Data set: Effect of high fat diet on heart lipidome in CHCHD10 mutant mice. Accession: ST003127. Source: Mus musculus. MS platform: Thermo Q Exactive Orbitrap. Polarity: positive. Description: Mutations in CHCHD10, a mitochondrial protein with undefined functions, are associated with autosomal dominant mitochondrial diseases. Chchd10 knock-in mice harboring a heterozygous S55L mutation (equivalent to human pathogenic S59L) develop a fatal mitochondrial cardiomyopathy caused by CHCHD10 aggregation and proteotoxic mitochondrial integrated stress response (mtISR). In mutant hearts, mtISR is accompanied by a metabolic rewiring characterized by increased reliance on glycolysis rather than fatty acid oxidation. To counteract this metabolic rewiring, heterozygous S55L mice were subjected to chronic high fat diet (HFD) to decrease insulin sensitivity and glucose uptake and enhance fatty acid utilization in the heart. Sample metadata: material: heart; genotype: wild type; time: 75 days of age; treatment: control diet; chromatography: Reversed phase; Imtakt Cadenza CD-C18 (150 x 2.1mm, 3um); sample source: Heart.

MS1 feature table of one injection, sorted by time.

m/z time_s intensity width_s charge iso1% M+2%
582.4219 449 6.0e5 12 - - -
420.3315 449 6.0e5 71 - - -
568.3351 449 5.1e5 8 - - -
847.5136 449 5.0e5 7 - - -
1100.6443 449 4.7e5 7 - - -
487.2777 449 4.4e5 10 - - -
828.6025 450 2.2e6 8 1 46 -
543.3413 450 1.7e6 8 2 62 -
1154.6929 450 1.5e6 9 1 71 -
813.0108 450 1.0e6 6 - - -
679.4754 450 8.5e5 13 1 66 -
780.5554 450 5.6e5 10 - - -
823.9998 450 4.8e5 6 - - -
554.3359 450 4.8e5 8 - - -
1073.7471 451 8.0e5 7 1 97 -
666.3091 451 7.8e5 16 - - -
1095.7303 451 4.6e5 6 - - -
427.3894 451 3.4e5 6 - - -
631.3290 453 1.8e6 16 1 33 -
374.3620 453 9.7e5 10 1 22 -
579.4264 453 4.6e5 7 - - -
733.4357 453 4.3e5 5 - - -
687.2780 453 3.2e5 7 - - -
623.2869 453 3.1e5 6 - - -
623.4106 453 3.0e5 6 - - -
572.3672 454 1.2e6 8 - - -
604.3091 454 3.9e5 8 - - -
588.3418 454 3.7e5 7 - - -
647.3017 454 3.6e5 8 - - -
806.5671 455 5.4e5 8 - - -
809.5763 455 4.5e5 12 2 80 -
678.4701 455 4.2e5 8 - - -
649.3637 456 5.2e5 12 - - -
784.5766 457 4.0e6 8 1 46 12
714.5347 457 9.2e5 8 1 37 10
557.4116 457 2.8e5 10 2 72 -
452.3125 458 3.7e5 8 - - -
300.2892 460 8.8e5 10 1 19 -
540.4459 462 3.7e5 14 1 29 -
376.3179 463 1.9e6 14 1 21 -
399.3938 463 1.3e6 14 1 26 -
694.4639 463 5.3e5 11 1 49 13
314.3411 464 5.0e6 12 1 22 3
392.2919 464 7.6e5 13 1 42 7
395.3629 464 4.8e5 11 1 27 -
510.3547 464 4.7e5 8 1 33 -
1049.6494 464 3.3e5 12 1 53 -
354.3360 466 4.7e6 13 1 26 -
526.2872 466 3.2e6 15 - - -
670.5091 466 1.1e6 8 1 45 12
650.4380 466 6.0e5 9 1 36 -
588.2577 466 4.4e5 12 1 43 -
398.3732 466 4.0e5 13 1 20 -
940.1948 466 3.1e5 9 - - -
520.2797 467 4.2e6 9 1 25 7
1027.6676 467 1.4e6 8 1 63 16
1005.6856 467 9.9e5 7 1 57 25
1001.5889 467 9.3e5 8 1 55 26
1016.5483 467 3.5e5 8 1 80 29
1008.1046 467 3.1e5 7 - - -
996.6116 467 3.1e5 7 2 118 -
1019.5562 467 3.0e5 9 1 67 61
985.6208 468 5.7e6 8 1 54 17
464.3129 468 3.1e6 9 1 26 4
336.3254 468 2.7e6 14 1 27 4
341.3043 468 2.2e6 9 1 23 -
1007.6027 468 2.0e6 9 1 61 21
319.2990 468 6.6e5 14 1 26 -
1023.5706 468 6.6e5 9 1 56 28
986.1228 468 4.5e5 7 1 33 -
594.2746 468 4.3e5 12 - - -
856.5669 468 3.2e5 12 1 29 -
310.3094 468 3.1e5 9 - - -
501.2973 468 2.9e5 7 2 55 -
806.5677 469 1.4e6 6 1 43 27
1029.5851 469 7.5e5 12 1 56 21
810.6004 469 6.8e5 7 1 44 -
782.5673 469 6.4e5 6 1 59 -
834.5996 469 6.1e5 7 - - -
566.3810 469 6.0e5 8 1 31 -
566.2756 469 5.9e5 9 1 26 -
760.5826 469 5.3e5 8 1 50 -
786.6002 469 4.8e5 8 - - -
758.5675 469 4.6e5 7 1 49 -
788.6142 469 4.5e5 8 1 39 -
838.5972 469 3.5e5 15 2 78 -
583.4434 469 3.3e5 9 1 29 -
902.8149 469 2.9e5 7 - - -
527.2907 470 8.8e5 14 - - -
542.2611 470 6.1e5 13 1 33 -
998.6967 470 3.2e5 8 1 52 -
838.5568 470 3.2e5 20 1 48 -
508.3392 471 1.2e6 10 1 29 -
611.2652 471 4.0e5 18 1 27 -
326.3048 473 1.2e6 11 1 23 -
496.4203 473 3.4e5 32 1 33 -
340.3933 473 3.2e5 12 1 24 -
626.4831 475 1.2e6 8 1 35 -
772.5776 475 3.0e5 8 1 43 -
373.2110 476 8.2e5 7 1 25 -
435.1816 476 3.7e5 10 1 26 -
367.1942 476 3.2e5 7 1 26 -
664.4540 476 2.9e5 11 1 40 -
538.3866 479 1.1e6 13 1 32 -
954.6720 479 3.5e5 10 1 57 22
654.3320 482 3.1e5 9 1 37 -
508.3764 484 1.5e6 10 1 28 5
651.3805 484 4.1e5 12 1 36 8
728.5524 484 3.7e5 9 1 43 -
582.4577 485 8.0e5 9 1 30 -
454.3888 485 3.1e5 16 1 36 -
910.6464 487 4.8e5 9 1 54 19
256.2270 491 3.8e5 10 1 16 -
537.3334 494 8.4e5 9 1 26 3
684.5253 494 5.2e5 9 1 42 -
515.3516 494 3.9e5 11 1 28 -
747.5335 494 3.4e5 11 2 83 -
538.4297 495 6.2e5 10 1 33 -
282.2788 497 8.1e5 11 1 20 -
866.6192 497 5.9e5 10 1 59 21
560.3681 497 5.7e5 11 1 33 -
510.3915 498 1.2e6 11 1 30 6
678.4698 498 8.3e5 15 1 42 12
725.5199 498 5.3e5 10 2 70 -
771.6445 500 5.3e6 7 1 50 13
270.2423 500 3.8e6 8 1 18 -
271.2263 500 2.4e6 8 1 18 -
362.3024 500 1.8e6 10 1 25 -
793.6265 500 1.7e6 7 1 48 14
266.1722 500 1.4e6 8 1 15 -
406.2923 500 1.4e6 8 1 26 -
473.4308 500 1.3e6 8 1 30 -
487.4464 500 1.1e6 10 1 34 7
445.3988 500 1.0e6 10 1 26 -
368.3154 500 9.8e5 8 1 25 -
444.3790 500 8.7e5 10 1 25 -
250.1773 500 8.4e5 8 1 20 -
459.4149 500 6.9e5 10 1 29 -
430.3634 501 3.4e6 10 1 30 2
563.3483 501 1.7e6 10 1 30 6
541.3665 501 1.2e6 10 1 39 -
411.3033 501 7.3e5 8 1 33 -
930.4246 502 4.7e6 10 1 61 22
907.3485 502 3.0e6 10 1 57 16
986.4871 502 2.5e6 8 1 67 22
972.4716 502 1.4e6 8 1 67 22
923.3224 502 9.0e5 10 1 62 29
411.1813 502 4.9e5 8 1 24 -
958.4562 502 3.7e5 10 1 74 -
929.4047 502 3.6e5 8 - - -
418.2158 502 3.5e5 8 1 34 -
429.1541 502 2.9e5 10 1 23 37
640.4987 503 6.6e5 11 1 43 -
361.1667 503 3.6e5 8 1 16 34
790.5582 504 7.3e5 11 1 47 17
703.5066 504 5.9e5 11 2 85 -
846.5630 504 4.0e5 8 1 68 19
386.3254 507 1.9e6 11 1 22 2
494.4048 507 4.4e5 8 1 30 -
456.4045 508 1.5e6 10 1 31 6
482.4202 508 1.2e6 10 1 35 6
757.6478 508 5.5e5 7 1 52 11
448.2960 508 5.3e5 9 1 21 -
822.5940 508 5.2e5 10 1 49 17
488.3109 509 2.1e6 10 1 25 4
510.2931 509 8.2e5 11 1 27 -
681.4944 510 6.0e5 11 2 80 -
256.2270 513 4.5e5 9 1 20 -
596.4734 514 5.4e5 10 1 36 -
520.4211 517 4.0e6 9 1 33 6
496.3398 518 7.5e5 12 1 28 6
659.4814 518 6.6e5 10 2 63 -
778.5672 519 3.1e5 10 1 51 -
326.3779 520 1.0e6 12 1 24 -
270.2424 524 2.8e6 10 1 16 -
790.5585 524 1.2e6 11 1 50 13
628.1944 524 1.2e6 10 1 52 38
312.3622 524 9.5e5 11 1 22 -
637.4678 524 6.5e5 10 2 65 -
487.4467 524 5.9e5 10 1 38 -
445.3988 524 4.3e5 13 1 30 -
424.2819 525 5.2e6 10 1 23 7
771.6449 525 3.6e6 8 1 53 14
793.6268 525 3.3e6 7 1 55 13
430.3636 525 3.1e6 10 1 25 3
362.3025 525 2.7e6 8 1 25 2
266.1724 525 2.0e6 7 1 15 -
271.2264 525 1.9e6 10 1 20 -
287.2213 525 1.0e6 8 1 20 -
250.1774 525 9.9e5 7 1 25 -
473.4310 525 7.2e5 10 1 26 -
822.5625 525 6.2e5 10 1 49 17
444.3794 525 5.8e5 13 1 16 -
368.3156 525 5.4e5 10 1 32 -
337.1669 525 4.5e5 11 1 19 40
334.3077 525 4.3e5 8 1 21 -
340.3207 525 3.8e5 10 1 21 -
294.1672 525 3.3e5 8 - - -
814.5587 525 3.3e5 12 1 53 -
459.4151 525 3.2e5 11 1 43 -
